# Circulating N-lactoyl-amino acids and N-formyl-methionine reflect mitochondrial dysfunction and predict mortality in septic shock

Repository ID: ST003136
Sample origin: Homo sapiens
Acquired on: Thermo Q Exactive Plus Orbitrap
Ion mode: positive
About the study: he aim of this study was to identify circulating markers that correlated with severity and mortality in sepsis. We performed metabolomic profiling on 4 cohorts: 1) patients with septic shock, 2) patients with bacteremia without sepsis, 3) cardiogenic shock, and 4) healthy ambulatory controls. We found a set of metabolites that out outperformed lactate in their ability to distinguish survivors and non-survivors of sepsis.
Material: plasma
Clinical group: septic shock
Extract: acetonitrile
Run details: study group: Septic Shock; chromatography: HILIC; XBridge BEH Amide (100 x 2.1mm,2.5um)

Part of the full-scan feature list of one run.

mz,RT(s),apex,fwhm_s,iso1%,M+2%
214.130,312,6.7e5,6,-,-
317.056,312,5.3e5,14,-,-
248.090,312,5.3e5,6,-,-
398.110,312,4.7e5,5,-,-
371.125,312,3.8e5,5,-,-
201.044,312,3.5e5,41,-,-
347.095,312,3.0e5,7,-,-
360.150,312,2.9e5,5,-,-
489.165,312,2.8e5,5,-,-
133.059,312,2.7e5,7,-,-
214.119,312,2.3e5,10,-,-
239.106,312,2.3e5,10,-,-
463.157,312,2.0e5,5,-,-
176.038,312,1.8e5,10,-,-
116.030,312,1.8e5,7,-,-
126.012,312,1.8e5,8,-,-
88.039,312,1.7e5,5,-,-
337.143,312,1.5e5,15,-,-
481.218,312,1.3e5,12,-,-
315.082,313,1.1e6,5,-,-
224.059,313,7.6e5,7,-,-
80.050,313,7.3e5,23,-,-
165.058,313,4.7e5,5,-,-
281.113,313,4.4e5,5,-,-
254.089,313,4.1e5,7,-,-
246.170,313,3.2e5,6,-,-
218.139,313,3.1e5,6,-,-
257.074,313,2.0e5,5,-,-
409.112,313,1.8e5,9,-,-
281.164,313,1.8e5,5,-,-
261.088,313,1.8e5,16,-,-
390.138,313,1.7e5,12,-,-
206.103,313,1.6e5,12,-,-
178.071,313,1.4e5,16,-,-
229.112,313,1.4e5,5,-,-
329.157,313,1.3e5,10,-,-
223.081,313,1.3e5,10,-,-
146.027,313,1.2e5,14,-,-
172.054,313,1.0e5,7,-,-
286.120,314,1.6e6,6,-,-
